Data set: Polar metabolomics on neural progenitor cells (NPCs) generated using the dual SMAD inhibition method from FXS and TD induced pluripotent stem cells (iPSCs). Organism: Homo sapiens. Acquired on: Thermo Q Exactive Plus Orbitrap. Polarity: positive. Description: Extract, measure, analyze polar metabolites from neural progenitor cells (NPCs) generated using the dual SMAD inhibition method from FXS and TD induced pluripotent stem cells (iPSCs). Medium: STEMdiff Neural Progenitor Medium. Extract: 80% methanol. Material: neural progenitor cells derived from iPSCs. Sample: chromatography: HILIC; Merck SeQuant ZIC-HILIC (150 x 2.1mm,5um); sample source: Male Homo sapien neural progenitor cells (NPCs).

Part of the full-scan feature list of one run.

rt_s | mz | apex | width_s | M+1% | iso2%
637 | 122.007 | 5.0e4 | 14 | - | -
637 | 193.108 | 4.6e4 | 13 | - | -
637 | 197.128 | 4.3e4 | 16 | - | -
637 | 316.961 | 4.1e4 | 14 | - | -
637 | 200.165 | 4.0e4 | 24 | - | -
637 | 216.123 | 3.5e4 | 13 | - | -
639 | 828.088 | 1.7e5 | 16 | - | -
639 | 206.152 | 7.6e4 | 16 | - | -
639 | 165.077 | 4.1e4 | 92 | - | -
639 | 171.138 | 3.3e4 | 14 | - | -
640 | 139.075 | 4.4e4 | 27 | - | -
642 | 107.061 | 1.5e5 | 11 | - | -
642 | 215.154 | 9.0e4 | 9 | - | -
643 | 248.076 | 2.8e5 | 11 | - | -
643 | 657.122 | 1.9e5 | 17 | - | -
643 | 70.571 | 1.1e5 | 6 | - | -
643 | 293.134 | 9.5e4 | 10 | - | -
643 | 454.203 | 8.2e4 | 10 | - | -
643 | 638.141 | 7.2e4 | 11 | - | -
643 | 271.226 | 4.6e4 | 11 | - | -
643 | 382.182 | 4.6e4 | 7 | - | -
643 | 138.091 | 4.4e4 | 27 | - | -
643 | 198.124 | 4.1e4 | 7 | - | -
643 | 99.067 | 4.0e4 | 33 | - | -
643 | 124.112 | 3.8e4 | 19 | - | -
644 | 262.050 | 2.3e5 | 17 | - | -
644 | 259.092 | 2.0e5 | 10 | - | -
644 | 691.060 | 6.3e4 | 13 | - | -
644 | 749.082 | 5.2e4 | 10 | - | -
644 | 154.123 | 4.3e4 | 24 | - | -
644 | 141.091 | 4.3e4 | 27 | - | -
644 | 186.077 | 4.1e4 | 29 | - | -
644 | 270.058 | 3.7e4 | 6 | - | -
644 | 232.170 | 3.5e4 | 22 | - | -
646 | 308.081 | 4.2e5 | 10 | 29 | -
646 | 146.165 | 3.4e5 | 16 | - | -
646 | 484.116 | 2.7e5 | 10 | - | -
646 | 657.149 | 1.9e5 | 10 | - | -
646 | 70.571 | 1.3e5 | 9 | - | -
646 | 175.119 | 6.9e4 | 11 | - | -
646 | 223.154 | 5.0e4 | 27 | - | -
646 | 320.109 | 4.8e4 | 10 | - | -
646 | 165.091 | 4.7e4 | 23 | - | -
646 | 159.100 | 3.9e4 | 26 | - | -
646 | 142.061 | 3.3e4 | 14 | - | -
647 | 651.114 | 2.8e5 | 13 | 28 | 17
647 | 153.288 | 8.9e4 | 10 | - | -
647 | 399.144 | 8.6e4 | 16 | - | -
647 | 673.072 | 6.7e4 | 7 | - | -
647 | 324.086 | 5.2e4 | 9 | - | -
647 | 115.054 | 4.7e4 | 17 | - | -
647 | 127.075 | 4.1e4 | 9 | - | -
647 | 120.056 | 3.5e4 | 16 | - | -
649 | 309.165 | 2.3e5 | 14 | - | -
649 | 306.075 | 5.7e4 | 16 | - | -
649 | 199.170 | 4.7e4 | 72 | - | -
649 | 136.112 | 4.6e4 | 45 | - | -
649 | 144.077 | 3.7e4 | 9 | - | -
650 | 188.176 | 4.0e5 | 58 | 11 | -
650 | 380.075 | 1.7e5 | 11 | - | -
650 | 733.106 | 1.2e5 | 17 | 38 | 55
650 | 128.082 | 5.8e4 | 52 | - | -
650 | 107.086 | 4.9e4 | 59 | - | -
650 | 284.295 | 3.7e4 | 7 | - | -
652 | 245.077 | 3.5e5 | 11 | - | -
652 | 388.181 | 8.2e4 | 56 | - | -
652 | 231.061 | 6.1e4 | 9 | - | -
652 | 114.128 | 4.8e4 | 30 | - | -
652 | 140.071 | 4.0e4 | 19 | - | -
652 | 258.110 | 2.9e4 | 6 | - | -
653 | 271.053 | 4.4e5 | 10 | - | -
653 | 711.126 | 1.1e5 | 11 | - | -
653 | 285.069 | 8.0e4 | 10 | - | -
653 | 287.027 | 7.5e4 | 10 | - | -
653 | 755.089 | 6.7e4 | 17 | - | -
653 | 213.094 | 5.4e4 | 73 | - | -
655 | 212.084 | 6.6e4 | 47 | - | -
655 | 257.153 | 6.4e4 | 63 | - | -
655 | 244.023 | 4.1e4 | 7 | - | -
656 | 142.939 | 1.5e5 | 10 | - | -
656 | 506.944 | 1.3e5 | 13 | - | -
656 | 188.115 | 5.6e4 | 9 | - | -
656 | 164.920 | 5.1e4 | 6 | - | -
656 | 213.185 | 3.8e4 | 40 | - | -
656 | 169.086 | 3.8e4 | 19 | - | -
657 | 502.002 | 4.6e5 | 14 | 14 | -
657 | 506.959 | 2.3e5 | 12 | - | -
657 | 604.922 | 6.9e4 | 12 | - | -
657 | 523.972 | 5.1e4 | 6 | - | -
657 | 197.128 | 3.7e4 | 22 | - | -
657 | 228.196 | 3.5e4 | 12 | - | -
659 | 547.972 | 1.9e5 | 14 | - | -
659 | 528.942 | 9.2e4 | 12 | - | -
659 | 530.034 | 8.0e4 | 12 | - | -
659 | 448.290 | 6.6e4 | 111 | - | -
659 | 436.342 | 4.4e4 | 46 | - | -
659 | 120.089 | 3.7e4 | 46 | - | -
659 | 197.154 | 3.4e4 | 26 | - | -
660 | 138.091 | 3.7e4 | 12 | - | -
662 | 243.026 | 8.2e4 | 17 | - | -
662 | 164.008 | 7.1e4 | 91 | - | -
662 | 278.012 | 5.8e4 | 10 | - | -
662 | 111.081 | 4.4e4 | 14 | - | -
662 | 225.016 | 4.2e4 | 6 | - | -
662 | 334.962 | 4.0e4 | 6 | - | -
662 | 173.128 | 3.9e4 | 12 | - | -
663 | 236.998 | 2.6e5 | 13 | - | -
663 | 297.057 | 2.6e5 | 12 | 16 | -
663 | 274.041 | 6.3e4 | 10 | - | -
663 | 432.939 | 4.5e4 | 6 | - | -
663 | 271.227 | 3.9e4 | 30 | - | -
663 | 201.123 | 3.6e4 | 12 | - | -
663 | 252.972 | 3.5e4 | 7 | - | -
663 | 362.211 | 3.3e4 | 10 | - | -
665 | 256.030 | 1.6e5 | 12 | - | -
665 | 354.007 | 1.1e5 | 12 | - | -
665 | 103.087 | 5.8e4 | 177 | - | -
665 | 558.926 | 4.6e4 | 12 | - | -
665 | 340.019 | 4.2e4 | 13 | - | -
665 | 125.096 | 4.0e4 | 16 | - | -
665 | 129.070 | 3.4e4 | 12 | - | -
665 | 270.315 | 3.2e4 | 16 | - | -
666 | 286.053 | 1.3e5 | 12 | - | -
666 | 775.211 | 7.9e4 | 23 | - | -
666 | 524.900 | 5.8e4 | 16 | - | -
666 | 176.092 | 4.4e4 | 88 | - | -
666 | 113.060 | 4.3e4 | 13 | - | -
666 | 142.061 | 4.2e4 | 12 | - | -
667 | 264.071 | 3.3e5 | 13 | - | -
667 | 309.129 | 2.5e5 | 12 | - | -
667 | 400.970 | 2.3e5 | 16 | - | -
667 | 440.962 | 1.5e5 | 17 | - | -
667 | 460.949 | 8.2e4 | 19 | - | -
667 | 400.941 | 5.8e4 | 14 | - | -
667 | 191.093 | 4.0e4 | 63 | - | -
667 | 186.077 | 3.1e4 | 14 | - | -
669 | 386.061 | 1.1e5 | 17 | - | -
669 | 382.959 | 7.9e4 | 16 | - | -
669 | 378.959 | 6.2e4 | 12 | - | -
669 | 127.039 | 6.0e4 | 22 | - | -
669 | 580.909 | 4.5e4 | 13 | - | -
669 | 120.056 | 3.7e4 | 32 | - | -
670 | 384.967 | 3.3e5 | 20 | - | -
670 | 444.031 | 1.1e5 | 26 | - | -
670 | 403.999 | 8.3e4 | 22 | - | -
670 | 161.128 | 8.0e4 | 16 | - | -
670 | 422.952 | 7.1e4 | 12 | - | -
670 | 702.982 | 5.2e4 | 7 | - | -
670 | 724.962 | 4.7e4 | 9 | - | -
670 | 159.100 | 4.4e4 | 27 | - | -
670 | 124.053 | 4.1e4 | 14 | - | -
672 | 606.084 | 1.0e5 | 13 | - | -
672 | 482.931 | 4.7e4 | 17 | - | -
672 | 109.065 | 4.5e4 | 30 | - | -
672 | 182.092 | 3.9e4 | 24 | - | -
672 | 204.123 | 3.7e4 | 12 | - | -
673 | 406.949 | 8.8e4 | 20 | - | -
673 | 285.200 | 5.4e4 | 117 | - | -
673 | 169.122 | 4.3e4 | 56 | - | -
673 | 228.196 | 4.0e4 | 12 | - | -
673 | 99.044 | 3.6e4 | 12 | - | -
675 | 483.992 | 2.7e5 | 14 | - | -
675 | 171.138 | 4.6e4 | 26 | - | -
675 | 400.244 | 4.3e4 | 12 | - | -
675 | 259.957 | 3.9e4 | 27 | - | -
675 | 222.149 | 3.5e4 | 14 | - | -
675 | 161.082 | 3.0e4 | 19 | - | -
676 | 362.211 | 5.4e4 | 42 | - | -
676 | 226.123 | 5.3e4 | 46 | - | -
676 | 233.655 | 5.2e4 | 22 | - | -
676 | 139.075 | 4.4e4 | 14 | - | -
676 | 171.157 | 4.0e4 | 24 | - | -
676 | 193.108 | 3.7e4 | 24 | - | -
676 | 154.061 | 3.3e4 | 12 | - | -
676 | 417.376 | 3.3e4 | 12 | - | -
676 | 232.170 | 2.9e4 | 19 | - | -
678 | 298.187 | 9.4e4 | 26 | - | -
678 | 505.975 | 6.1e4 | 14 | - | -
678 | 380.858 | 5.9e4 | 82 | - | -
678 | 377.229 | 5.6e4 | 59 | - | -
678 | 154.123 | 3.9e4 | 16 | - | -
678 | 297.916 | 3.4e4 | 32 | - | -
678 | 425.981 | 3.4e4 | 14 | - | -
678 | 169.086 | 3.3e4 | 23 | - | -
679 | 204.007 | 6.0e4 | 86 | - | -
679 | 284.295 | 4.7e4 | 20 | - | -
679 | 212.106 | 4.7e4 | 9 | - | -
679 | 207.138 | 4.5e4 | 29 | - | -
679 | 96.056 | 4.4e4 | 9 | - | -
679 | 99.067 | 3.5e4 | 13 | - | -
680 | 214.253 | 5.9e4 | 92 | - | -
680 | 241.179 | 3.8e4 | 42 | - | -
680 | 211.169 | 3.4e4 | 14 | - | -
682 | 344.049 | 1.5e5 | 12 | - | -
682 | 353.003 | 6.7e4 | 17 | - | -
682 | 186.149 | 4.2e4 | 42 | - | -
682 | 223.154 | 3.9e4 | 19 | - | -
682 | 196.118 | 3.8e4 | 19 | - | -
683 | 263.087 | 3.4e5 | 10 | - | -
683 | 262.907 | 1.9e5 | 81 | - | -
683 | 181.097 | 4.7e4 | 16 | - | -
683 | 186.008 | 4.5e4 | 20 | - | -
683 | 200.164 | 4.3e4 | 48 | - | -
683 | 197.129 | 4.2e4 | 10 | - | -
683 | 82.066 | 4.0e4 | 23 | - | -
683 | 108.081 | 3.7e4 | 20 | - | -
685 | 212.084 | 4.6e4 | 13 | - | -
685 | 113.060 | 4.6e4 | 22 | - | -
685 | 278.910 | 4.6e4 | 24 | - | -
685 | 164.093 | 4.6e4 | 48 | - | -
685 | 389.345 | 4.6e4 | 60 | - | -
685 | 74.095 | 4.1e4 | 42 | - | -
685 | 302.196 | 3.7e4 | 19 | - | -
685 | 213.148 | 3.6e4 | 14 | - | -
686 | 357.934 | 6.7e4 | 81 | - | -
686 | 236.164 | 4.1e4 | 9 | - | -
686 | 216.123 | 3.9e4 | 27 | - | -
686 | 144.077 | 3.7e4 | 29 | - | -
688 | 379.916 | 6.3e4 | 91 | - | -
688 | 182.118 | 4.3e4 | 58 | - | -
688 | 251.185 | 3.7e4 | 20 | - | -
691 | 215.154 | 9.6e4 | 20 | - | -
691 | 106.087 | 4.7e4 | 107 | - | -
691 | 150.066 | 3.5e4 | 9 | - | -
692 | 111.044 | 6.0e4 | 121 | - | -
692 | 143.118 | 5.8e4 | 78 | - | -
692 | 201.160 | 4.8e4 | 16 | - | -
692 | 203.223 | 3.4e4 | 7 | - | -
692 | 167.118 | 3.3e4 | 12 | - | -
693 | 185.128 | 2.5e5 | 22 | - | -
693 | 300.891 | 1.4e5 | 81 | - | -
693 | 70.066 | 9.8e4 | 43 | - | -
695 | 446.084 | 3.0e5 | 12 | 18 | -
695 | 239.106 | 2.1e5 | 6 | - | -
695 | 158.922 | 6.6e4 | 75 | - | -
695 | 125.060 | 4.7e4 | 32 | - | -
695 | 124.053 | 4.3e4 | 13 | - | -
695 | 124.938 | 3.9e4 | 13 | - | -
695 | 228.196 | 3.4e4 | 13 | - | -
695 | 252.144 | 2.8e4 | 12 | - | -
696 | 369.249 | 3.4e5 | 22 | 19 | -
696 | 177.087 | 6.1e4 | 17 | - | -
696 | 267.159 | 5.6e4 | 84 | - | -
696 | 101.035 | 4.8e4 | 30 | - | -
696 | 154.123 | 4.4e4 | 56 | - | -
696 | 97.065 | 4.4e4 | 84 | - | -
696 | 164.107 | 4.1e4 | 36 | - | -
696 | 222.149 | 3.7e4 | 16 | - | -
698 | 466.113 | 5.8e4 | 10 | - | -
698 | 322.965 | 5.3e4 | 75 | - | -
698 | 143.048 | 5.0e4 | 76 | - | -
698 | 121.101 | 4.1e4 | 49 | - | -
698 | 213.094 | 3.6e4 | 30 | - | -
698 | 123.060 | 3.6e4 | 19 | - | -
699 | 306.075 | 6.0e5 | 12 | 10 | -
699 | 328.057 | 2.2e5 | 10 | - | -
699 | 85.040 | 3.8e4 | 27 | - | -
699 | 99.067 | 3.4e4 | 27 | - | -
699 | 84.064 | 3.4e4 | 12 | - | -
699 | 198.124 | 3.1e4 | 13 | - | -
701 | 183.975 | 6.1e4 | 81 | - | -
701 | 206.055 | 4.7e4 | 40 | - | -
701 | 124.112 | 4.6e4 | 33 | - | -
701 | 278.881 | 4.5e4 | 25 | - | -
701 | 359.916 | 4.3e4 | 66 | - | -
701 | 150.103 | 4.1e4 | 27 | - | -
701 | 178.097 | 4.1e4 | 19 | - | -
701 | 165.070 | 3.6e4 | 23 | - | -
701 | 99.044 | 3.4e4 | 27 | - | -
701 | 142.061 | 3.3e4 | 17 | - | -
702 | 173.128 | 5.8e4 | 62 | - | -
702 | 197.117 | 3.9e4 | 12 | - | -
702 | 192.102 | 3.0e4 | 12 | - | -
703 | 186.008 | 4.1e4 | 20 | - | -
703 | 259.957 | 4.0e4 | 48 | - | -
703 | 236.164 | 3.9e4 | 14 | - | -
703 | 166.123 | 3.6e4 | 16 | - | -
703 | 278.910 | 3.1e4 | 12 | - | -
703 | 187.097 | 3.1e4 | 13 | - | -
705 | 221.017 | 8.0e4 | 91 | - | -
705 | 406.145 | 4.7e4 | 9 | - | -
705 | 278.211 | 4.0e4 | 26 | - | -
705 | 389.345 | 3.4e4 | 10 | - | -
706 | 271.226 | 3.6e4 | 17 | - | -
708 | 189.135 | 1.6e5 | 17 | - | -
708 | 357.249 | 1.1e5 | 20 | - | -
708 | 179.129 | 7.4e4 | 23 | - | -
708 | 170.092 | 4.3e4 | 73 | - | -
709 | 303.921 | 8.0e4 | 74 | - | -
709 | 165.091 | 5.3e4 | 94 | - | -
709 | 115.054 | 4.3e4 | 25 | - | -
709 | 284.295 | 4.2e4 | 38 | - | -
709 | 153.066 | 4.0e4 | 45 | - | -
709 | 171.157 | 3.9e4 | 14 | - | -
709 | 120.102 | 3.8e4 | 13 | - | -
709 | 284.889 | 3.5e4 | 25 | - | -
711 | 255.159 | 3.4e4 | 16 | - | -
711 | 400.244 | 3.2e4 | 13 | - | -
711 | 125.096 | 2.7e4 | 7 | - | -
712 | 250.038 | 1.5e5 | 16 | - | -
712 | 245.136 | 4.5e4 | 16 | - | -
712 | 417.376 | 4.5e4 | 27 | - | -
712 | 88.096 | 4.1e4 | 25 | - | -
712 | 392.129 | 3.8e4 | 7 | - | -
712 | 275.175 | 3.3e4 | 25 | - | -
714 | 161.128 | 9.1e4 | 19 | - | -
714 | 405.009 | 7.5e4 | 9 | - | -
714 | 130.123 | 4.0e4 | 86 | - | -
714 | 152.107 | 3.9e4 | 48 | - | -
714 | 165.102 | 3.3e4 | 19 | - | -
715 | 124.053 | 4.4e4 | 35 | - | -
715 | 82.066 | 4.3e4 | 7 | - | -
715 | 171.156 | 4.1e4 | 14 | - | -
715 | 147.055 | 3.4e4 | 22 | - | -
716 | 523.998 | 1.8e5 | 16 | - | -
716 | 188.092 | 5.1e4 | 121 | - | -
716 | 545.980 | 4.9e4 | 14 | - | -
716 | 603.024 | 4.7e4 | 9 | - | -
716 | 74.095 | 4.2e4 | 26 | - | -
716 | 171.142 | 4.1e4 | 20 | - | -
716 | 383.217 | 3.3e4 | 10 | - | -
719 | 243.158 | 2.1e5 | 19 | 26 | -
719 | 107.086 | 3.7e4 | 13 | - | -
719 | 177.127 | 3.5e4 | 17 | - | -
721 | 217.950 | 9.2e4 | 82 | - | -
721 | 169.122 | 4.5e4 | 48 | - | -
721 | 171.138 | 4.1e4 | 23 | - | -
722 | 236.164 | 3.7e4 | 13 | - | -
722 | 207.138 | 3.1e4 | 7 | - | -
724 | 114.128 | 4.3e4 | 66 | - | -
724 | 201.123 | 4.0e4 | 33 | - | -
724 | 226.180 | 3.9e4 | 43 | - | -
725 | 203.007 | 4.5e5 | 101 | - | -
725 | 122.007 | 1.5e5 | 69 | - | -
725 | 218.984 | 1.4e5 | 101 | - | -
725 | 115.076 | 3.4e4 | 13 | - | -
725 | 201.160 | 3.3e4 | 20 | - | -
725 | 186.222 | 3.3e4 | 9 | - | -
727 | 201.973 | 1.9e5 | 82 | - | -
727 | 99.044 | 4.0e4 | 20 | - | -
727 | 251.070 | 3.9e4 | 45 | - | -
727 | 142.142 | 3.6e4 | 7 | - | -
727 | 160.181 | 3.1e4 | 6 | - | -
728 | 220.925 | 2.4e5 | 78 | - | -
728 | 242.907 | 7.0e4 | 61 | - | -
728 | 168.102 | 5.5e4 | 164 | - | -
728 | 219.983 | 4.8e4 | 43 | - | -
728 | 322.873 | 4.7e4 | 62 | - | -
728 | 120.102 | 4.1e4 | 20 | - | -
728 | 171.157 | 3.9e4 | 10 | - | -
728 | 284.889 | 3.9e4 | 26 | - | -
729 | 242.999 | 9.1e4 | 26 | - | -
729 | 120.972 | 8.3e4 | 55 | - | -
729 | 180.904 | 6.4e4 | 75 | - | -
729 | 197.154 | 5.7e4 | 58 | - | -
729 | 236.149 | 5.1e4 | 102 | - | -
729 | 164.093 | 5.0e4 | 45 | - | -
729 | 181.097 | 4.7e4 | 42 | - | -
729 | 302.966 | 4.4e4 | 53 | - | -
729 | 389.345 | 4.3e4 | 33 | - | -
729 | 337.934 | 3.9e4 | 10 | - | -
729 | 197.008 | 3.5e4 | 7 | - | -
729 | 228.123 | 2.9e4 | 13 | - | -
731 | 164.930 | 2.8e5 | 75 | - | -
731 | 137.065 | 1.3e5 | 10 | - | -
731 | 157.170 | 1.0e5 | 91 | - | -
731 | 244.033 | 5.8e4 | 81 | - | -
731 | 181.031 | 4.7e4 | 48 | - | -
731 | 170.092 | 4.4e4 | 24 | - | -
731 | 232.169 | 4.2e4 | 58 | - | -
731 | 241.179 | 4.0e4 | 23 | - | -
731 | 196.126 | 3.8e4 | 29 | - | -
731 | 236.899 | 3.8e4 | 9 | - | -
732 | 167.082 | 7.6e4 | 55 | - | -
732 | 97.085 | 4.1e4 | 36 | - | -
732 | 244.902 | 3.9e4 | 10 | - | -
732 | 142.052 | 3.1e4 | 22 | - | -
734 | 281.939 | 6.0e4 | 81 | - | -
734 | 255.097 | 5.5e4 | 23 | - | -
734 | 83.050 | 3.8e4 | 10 | - | -
735 | 186.912 | 7.7e4 | 58 | - | -
735 | 226.123 | 5.9e4 | 73 | - | -
735 | 340.884 | 5.7e4 | 71 | - | -
735 | 268.212 | 5.2e4 | 9 | - | -
735 | 210.149 | 5.1e4 | 138 | - | -
735 | 273.189 | 4.9e4 | 69 | - | -
735 | 97.065 | 4.5e4 | 20 | - | -
735 | 142.061 | 3.2e4 | 17 | - | -
737 | 128.954 | 4.3e5 | 59 | - | -
737 | 223.954 | 1.3e5 | 74 | - | -
737 | 144.927 | 1.3e5 | 46 | - | -
737 | 215.154 | 1.0e5 | 17 | - | -
737 | 137.984 | 5.3e4 | 42 | - | -
737 | 187.097 | 4.5e4 | 29 | - | -
737 | 193.095 | 4.2e4 | 12 | - | -
737 | 199.132 | 3.9e4 | 14 | - | -
738 | 200.128 | 5.3e4 | 50 | - | -
738 | 142.142 | 3.6e4 | 6 | - | -
740 | 325.160 | 3.1e5 | 26 | 13 | -
740 | 234.134 | 1.0e5 | 29 | - | -
